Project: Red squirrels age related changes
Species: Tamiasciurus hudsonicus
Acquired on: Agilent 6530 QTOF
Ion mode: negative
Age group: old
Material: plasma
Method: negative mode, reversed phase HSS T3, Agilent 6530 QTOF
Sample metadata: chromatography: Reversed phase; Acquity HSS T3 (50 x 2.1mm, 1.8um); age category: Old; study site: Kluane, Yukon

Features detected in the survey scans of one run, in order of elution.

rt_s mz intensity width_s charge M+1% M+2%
996 395.207 1.7e3 16 - - -
996 247.083 1.7e3 5 2 27 -
997 431.180 1.5e3 7 - - -
1000 207.932 1.3e3 38 - - -
1001 215.869 2.1e3 230 - - -
1001 247.084 1.8e3 5 - - -
1003 146.937 1.4e3 17 - - -
1003 211.133 2.3e3 5 - - -
1004 229.144 3.2e3 5 1 20 -
1004 349.201 1.9e3 6 - - -
1004 164.927 2.0e3 452 - - -
1004 247.087 1.4e3 4 - - -
1005 239.129 6.1e3 5 1 16 -
1007 120.038 1.5e3 7 - - -
1007 146.940 1.3e3 4 - - -
1007 271.833 1.3e3 4 - - -
1008 628.346 3.2e3 9 1 38 -
1008 596.320 3.1e3 5 1 28 13
1008 982.991 2.1e3 15 1 19 -
1009 594.304 1.9e3 10 1 37 -
1009 248.960 1.5e3 106 - - -
1009 637.357 3.2e3 5 1 40 16
1011 547.219 6.0e3 5 1 30 11
1012 255.160 2.7e3 5 1 22 -
1015 455.228 6.6e3 5 1 31 -
1015 505.264 1.9e3 5 - - -
1015 239.129 2.0e3 5 - - -
1016 304.155 1.8e3 5 - - -
1017 596.321 3.1e3 5 1 31 -
1017 594.305 1.4e3 5 1 46 -
1017 365.209 4.9e3 21 1 23 37
1017 397.221 4.4e3 8 1 23 -
1017 387.191 2.4e3 6 1 21 36
1017 465.208 1.4e3 8 - - -
1018 333.207 2.4e3 8 1 27 -
1022 427.229 1.4e3 9 1 41 -
1022 449.214 1.3e3 5 - - -
1024 498.290 6.5e3 8 - - -
1024 628.345 2.9e3 5 1 36 -
1024 242.946 1.9e3 71 - - -
1024 327.217 4.9e3 9 1 22 -
1024 265.851 1.6e3 5 - - -
1024 403.212 1.5e3 7 1 36 -
1024 594.303 1.5e3 6 1 28 -
1025 499.293 2.2e3 9 - - -
1026 407.278 2.2e3 5 - - -
1027 185.118 2.8e3 8 1 16 -
1027 239.129 3.6e3 5 1 17 -
1028 207.931 1.3e3 5 - - -
1030 427.230 1.7e3 4 - - -
1031 227.129 2.8e3 5 1 19 -
1031 333.207 1.9e3 7 1 25 -
1031 345.211 1.8e3 5 - - -
1032 331.238 1.6e3 11 - - -
1032 367.211 1.5e3 5 1 28 -
1032 295.116 1.5e3 5 - - -
1033 628.346 3.1e3 6 - - -
1033 246.074 1.4e3 46 - - -
1034 215.165 2.4e3 5 - - -
1035 273.151 2.1e3 4 - - -
1035 146.938 1.3e3 23 - - -
1037 512.268 3.2e3 9 1 34 -
1037 180.973 2.6e3 452 - - -
1037 506.253 2.3e3 6 - - -
1038 319.177 1.8e3 6 - - -
1038 514.283 2.7e3 7 1 36 -
1038 319.174 1.8e3 6 - - -
1038 351.217 1.4e3 11 - - -
1039 242.944 1.6e3 5 - - -
1039 331.190 1.3e3 5 - - -
1039 309.206 1.9e3 6 - - -
1040 327.218 4.9e3 7 1 21 -
1040 389.089 1.2e3 12 - - -
1041 347.187 2.3e3 6 1 33 -
1041 584.275 1.4e3 5 - - -
1041 213.149 1.7e3 5 - - -
1042 255.079 1.7e3 6 - - -
1043 494.257 1.9e3 7 1 42 -
1044 676.337 1.9e3 7 1 38 -
1045 359.171 5.4e3 13 - - -
1046 335.222 7.2e3 6 1 22 -
1046 298.184 2.1e3 5 - - -
1046 175.021 1.9e3 23 - - -
1047 515.217 2.1e3 5 1 34 -
1048 175.020 1.6e3 5 - - -
1049 134.891 1.6e3 23 - - -
1050 255.121 3.9e3 5 - - -
1050 255.120 3.3e3 4 1 14 -
1050 245.089 2.3e3 4 - - -
1052 584.275 1.7e3 8 - - -
1052 626.331 1.5e3 4 - - -
1053 287.222 2.3e3 5 1 19 -
1053 333.207 4.7e3 6 1 27 -
1055 293.176 7.6e3 5 1 25 -
1055 211.133 4.7e3 5 1 18 -
1055 215.867 1.8e3 5 - - -
1057 349.202 4.6e3 6 1 24 -
1057 411.201 1.3e3 9 - - -
1058 469.227 6.3e3 13 1 30 -
1058 146.940 1.3e3 14 - - -
1058 397.152 1.2e3 3 - - -
1059 309.201 1.3e3 4 - - -
1060 541.338 2.4e3 5 1 28 -
1060 506.253 2.3e3 5 1 26 -
1061 498.289 3.2e3 13 1 34 -
1062 594.305 6.0e3 5 1 34 -
1063 201.149 2.6e3 5 - - -
1066 596.320 3.5e3 7 1 32 17
1066 495.259 1.6e3 6 - - -
1066 597.320 1.3e3 6 1 45 -
1067 453.213 7.4e3 5 1 25 7
1067 309.171 4.6e3 5 1 24 -
1067 211.134 2.3e3 5 - - -
1068 249.149 5.4e3 5 1 23 -
1068 563.250 3.4e3 5 1 38 -
1069 415.215 1.3e3 18 - - -
1069 331.192 2.3e3 6 - - -
1070 351.217 6.0e3 6 1 26 -
1070 293.175 5.9e3 5 1 26 -
1070 514.283 1.9e3 7 - - -
1070 209.834 1.7e3 56 - - -
1070 419.211 1.5e3 9 - - -
1070 246.073 1.3e3 7 - - -
1071 634.300 2.5e3 7 1 46 -
1071 395.194 1.5e3 13 - - -
1071 417.205 1.3e3 6 - - -
1071 207.930 1.3e3 12 - - -
1072 333.207 5.5e3 6 1 23 -
1072 491.302 1.9e3 5 1 36 -
1072 146.939 1.3e3 14 - - -
1072 335.221 1.4e3 21 - - -
1073 429.247 1.6e3 9 - - -
1075 271.835 1.9e3 154 - - -
1075 242.946 1.7e3 7 - - -
1076 584.276 6.9e3 4 1 33 43
1076 559.219 4.8e3 5 1 35 -
1076 662.292 3.5e3 5 1 30 -
1076 652.271 1.4e3 6 - - -
1077 417.197 1.7e3 3 1 28 -
1078 403.248 3.6e3 5 1 35 -
1079 323.221 1.6e3 5 - - -
1079 627.371 2.5e3 5 - - -
1079 417.203 1.9e3 6 - - -
1081 551.323 6.9e3 5 1 35 10
1081 427.233 1.9e3 8 1 33 -
1081 134.864 1.6e3 64 - - -
1082 381.196 1.8e3 6 - - -
1082 295.155 1.4e3 6 - - -
1082 215.165 4.0e3 6 1 14 -
1082 531.309 3.8e3 4 1 29 41
1083 498.289 2.8e3 9 - - -
1083 612.316 1.9e3 6 1 45 -
1084 586.281 3.1e3 5 - - -
1085 584.276 6.2e3 5 1 35 -
1085 662.292 3.6e3 4 1 31 -
1085 173.926 1.3e3 26 - - -
1086 327.217 2.7e3 7 1 20 -
1087 525.344 2.1e3 5 1 36 -
1088 243.160 5.5e3 5 1 15 -
1089 586.291 3.4e3 5 1 40 40
1089 167.144 2.4e3 5 - - -
1089 211.134 2.4e3 6 1 15 -
1089 626.330 1.7e3 10 - - -
1090 496.273 2.3e3 9 1 41 -
1090 664.308 1.9e3 5 1 34 -
1090 229.179 1.3e3 6 - - -
1090 247.083 2.3e3 87 - - -
1091 161.045 1.3e3 18 - - -
1091 313.238 1.2e3 4 - - -
1092 269.839 2.1e3 82 - - -
1092 309.170 1.3e3 6 - - -
1093 201.148 1.7e3 6 - - -
1094 508.269 2.0e3 5 1 49 -
1095 174.956 7.5e3 589 - - -
1095 285.126 6.5e3 19 1 17 -
1095 331.192 4.6e3 5 1 25 -
1096 245.068 1.3e3 6 - - -
1098 339.103 4.9e3 5 1 24 -
1098 449.182 4.9e3 5 1 23 -
1098 498.289 4.7e3 9 1 40 -
1098 281.136 2.9e3 5 - - -
1098 242.947 1.8e3 6 - - -
1098 333.207 4.9e3 14 - - -
1098 263.165 1.3e3 5 - - -
1101 471.237 1.8e3 11 - - -
1101 409.218 1.6e3 4 - - -
1102 403.211 2.3e3 6 1 33 -
1102 637.357 1.6e3 6 1 40 -
1102 541.338 6.2e3 5 1 28 8
1102 531.308 1.9e3 5 1 43 49
1102 375.190 1.5e3 16 - - -
1103 441.208 1.3e3 6 - - -
1103 102.956 2.2e3 283 - - -
1104 357.227 1.8e3 5 1 23 -
1104 626.330 1.4e3 5 - - -
1104 325.202 4.0e3 6 1 28 -
1106 242.945 1.6e3 8 - - -
1106 280.621 1.3e3 33 - - -
1107 233.861 2.1e3 59 1 14 -
1107 217.865 2.0e3 9 - - -
1107 427.232 1.3e3 6 - - -
1108 328.167 1.8e3 5 - - -
1108 371.175 1.7e3 4 - - -
1108 267.849 1.4e3 53 - - -
1109 215.869 3.0e3 7 - - -
1109 279.867 1.9e3 50 - - -
1109 187.874 1.8e3 9 - - -
1109 201.889 2.2e3 13 - - -
1109 281.864 1.3e3 31 - - -
1109 173.926 1.3e3 16 - - -
1110 594.305 5.2e3 5 1 37 14
1110 170.870 1.4e3 8 - - -
1110 235.858 1.3e3 27 - - -
1110 650.260 5.4e3 7 1 33 20
1110 640.230 2.1e3 7 1 34 54
1110 265.852 1.8e3 19 - - -
1110 221.843 1.5e3 32 - - -
1110 627.374 1.5e3 4 - - -
1111 644.243 4.0e3 7 1 52 19
1111 327.218 3.1e3 7 - - -
1111 213.149 2.0e3 5 - - -
1111 125.873 1.6e3 30 - - -
1111 712.230 1.4e3 7 1 54 31
1111 219.847 2.1e3 21 - - -
1111 317.965 1.6e3 4 - - -
1111 718.248 1.5e3 7 - - -
1112 614.209 2.4e3 7 1 41 -
1112 319.961 1.4e3 4 - - -
1112 491.199 1.3e3 3 - - -
1113 561.234 4.2e3 5 1 40 15
1113 373.201 2.2e3 6 - - -
1113 160.842 7.1e3 12 - - -
1113 459.078 1.3e3 6 - - -
1114 255.822 6.2e3 9 - - -
1114 257.819 5.3e3 11 - - -
1114 259.816 2.3e3 9 - - -
1114 225.149 2.3e3 5 1 17 -
1114 164.836 2.3e3 9 - - -
1114 195.811 6.5e3 5 - - -
1114 162.839 6.5e3 11 - - -
1114 199.804 3.6e3 5 - - -
1115 197.807 7.9e3 5 - - -
1115 600.039 2.7e3 4 1 33 20
1115 134.892 2.7e3 18 - - -
1115 155.865 1.4e3 6 - - -
1115 596.044 7.9e3 4 1 30 102
1115 153.868 2.2e3 5 - - -
1115 554.102 2.1e3 3 - - -
1115 300.200 2.0e3 5 - - -
1115 561.141 1.9e3 6 - - -
1115 580.124 1.8e3 7 - - -
1115 566.153 1.7e3 7 - - -
1115 498.197 1.4e3 4 - - -
1116 571.177 3.8e3 7 - - -
1116 459.203 2.7e3 5 - - -
1116 961.374 1.8e3 4 1 61 -
1116 259.172 1.7e3 6 - - -
1116 769.415 1.6e3 4 1 43 -
1116 951.355 1.2e3 3 1 51 41
1116 565.159 2.9e3 7 - - -
1116 379.217 1.8e3 8 1 31 -
1116 457.187 1.7e3 8 - - -
1116 409.220 1.6e3 4 - - -
1117 493.161 6.4e3 7 1 35 39
1117 449.174 1.3e3 5 - - -
1117 984.508 1.3e3 5 1 55 -
1117 594.305 4.2e3 5 - - -
1117 399.195 1.5e3 4 1 21 84
1118 335.222 3.8e3 6 1 31 -
1119 349.204 3.4e3 6 1 20 -
1119 651.328 2.0e3 4 - - -
1119 637.355 1.3e3 5 - - -
1119 201.889 1.6e3 49 - - -
1119 279.865 1.5e3 3 - - -
1119 134.864 1.5e3 6 - - -
1120 317.211 1.9e3 5 - - -
1120 217.865 1.6e3 36 - - -
1120 215.869 2.4e3 28 - - -
1121 429.248 2.4e3 10 - - -
1121 215.165 7.3e3 5 1 15 -
1122 270.207 3.1e3 5 1 14 -
1122 271.835 1.8e3 45 - - -
1122 313.238 1.5e3 7 1 23 -
1122 125.873 1.3e3 47 - - -
1123 279.866 1.6e3 14 - - -
1123 311.222 2.1e3 13 1 21 -
1123 233.861 1.8e3 47 - - -
1125 333.198 1.7e3 4 1 29 -
1125 419.220 1.4e3 11 - - -
1126 541.338 5.5e3 5 1 37 -
1126 475.285 4.5e3 5 - - -
1126 531.307 2.1e3 5 1 30 44
1126 134.864 1.5e3 4 - - -
1126 468.275 3.8e3 6 1 36 -
1126 341.232 3.0e3 5 - - -
1126 389.254 2.2e3 5 1 24 -
1126 433.194 2.0e3 5 - - -
1127 504.251 2.7e3 5 1 35 36
1127 389.251 2.2e3 13 1 24 -
1128 345.194 2.7e3 6 1 25 -
1130 327.217 6.3e3 13 1 22 -
1130 373.201 3.8e3 5 1 25 -
1130 349.204 2.1e3 10 - - -
1130 497.275 1.3e3 7 - - -
1131 389.167 1.9e3 16 - - -
1131 242.946 1.7e3 14 - - -
1131 239.165 1.5e3 5 - - -
1131 471.236 1.3e3 10 1 31 -
1132 411.232 6.1e3 8 1 25 8
1132 401.208 2.5e3 11 - - -
1132 620.320 2.3e3 7 1 40 -
1132 289.122 1.4e3 16 - - -
1132 351.217 3.6e3 5 1 19 -
1132 180.973 2.5e3 48 - - -
1133 333.207 4.5e3 7 1 21 -
1133 476.287 1.4e3 4 - - -
1134 503.249 3.0e3 5 - - -
1134 627.374 2.4e3 5 1 41 -
1135 379.221 2.4e3 15 1 28 -
1136 287.613 1.4e3 14 - - -
1137 213.149 2.8e3 5 - - -
1137 293.210 1.8e3 4 - - -
1137 134.864 1.6e3 20 - - -
1138 353.233 3.6e3 10 1 25 9
1138 242.946 2.2e3 21 - - -
1138 263.164 1.6e3 6 1 25 -
1138 279.867 1.3e3 11 - - -
1139 331.248 2.9e3 4 1 25 -
1140 578.353 4.1e3 5 1 35 10
1141 389.249 2.6e3 3 - - -
1141 265.854 1.2e3 11 - - -
1142 266.104 2.5e3 5 - - -
1142 475.285 3.3e3 5 1 33 -
1143 639.375 2.6e3 5 1 38 -
1143 293.213 1.3e3 3 1 27 -
1144 609.337 2.1e3 5 1 36 -
1144 289.122 1.5e3 35 - - -
1145 433.190 3.4e3 5 1 25 -
1145 627.283 1.3e3 4 1 52 -
1146 292.097 1.4e3 6 - - -
1147 221.946 2.4e3 49 - - -
1147 371.207 1.7e3 5 - - -
1147 279.867 1.7e3 23 - - -
1147 387.238 1.3e3 3 - - -
1148 221.844 1.4e3 23 - - -
1148 411.238 7.2e3 5 1 24 -
1148 207.836 4.5e3 47 - - -
1149 401.207 4.0e3 6 1 22 -
1149 215.869 2.1e3 21 - - -
1149 146.937 1.4e3 48 - - -
1149 351.218 1.3e3 24 - - -
1150 399.198 3.4e3 7 1 31 -
1150 409.223 3.1e3 5 1 33 -
1152 299.166 1.6e3 5 - - -
1153 379.224 2.0e3 12 1 20 -
1153 280.622 1.4e3 18 - - -
1153 387.286 3.7e3 5 1 17 -
1154 333.207 4.8e3 5 1 20 -
1154 242.946 1.9e3 14 - - -
1155 209.834 1.6e3 20 - - -
1157 329.233 4.4e3 6 1 22 -
1157 313.237 2.7e3 10 1 26 -
1157 134.888 2.2e3 7 - - -
1158 371.207 5.1e3 5 1 20 -
1158 239.069 2.9e3 6 - - -
1158 246.075 1.8e3 127 - - -
1158 620.321 1.5e3 7 1 42 -
1158 578.309 2.3e3 5 1 31 -
1159 315.198 4.2e3 5 - - -
1159 265.852 1.4e3 15 - - -
1160 219.846 1.5e3 6 - - -
1160 471.242 5.8e3 12 1 29 -
1161 257.176 3.7e3 4 1 20 -
1161 429.250 1.7e3 4 1 31 -
1162 247.083 2.8e3 159 - - -
1163 385.257 1.3e3 5 - - -
1164 416.302 7.6e3 5 1 27 -
1164 349.207 2.0e3 6 - - -
1164 459.203 2.2e3 7 - - -
1165 411.238 6.5e3 10 1 28 -
1165 854.529 1.7e3 5 1 62 -
1165 582.140 1.5e3 6 1 38 -
1165 641.179 1.9e3 6 1 35 -
1165 955.383 1.9e3 5 1 58 58
1165 261.186 1.8e3 5 1 28 -
1165 557.147 1.3e3 6 - - -
1166 573.193 6.0e3 6 1 32 10
1166 401.208 5.8e3 6 1 27 -
1166 567.176 4.1e3 6 - - -
1166 563.162 2.7e3 7 1 29 52
1166 965.409 2.6e3 5 1 62 24
1166 568.172 2.0e3 3 1 35 -
1166 562.085 1.9e3 4 - - -
1166 241.181 1.6e3 5 - - -
1166 139.113 1.5e3 5 - - -
1166 564.081 1.4e3 4 - - -
1166 959.395 1.3e3 5 1 52 -
1166 527.182 1.6e3 6 1 34 -
1167 282.098 3.6e3 5 - - -
1167 211.133 2.2e3 8 - - -
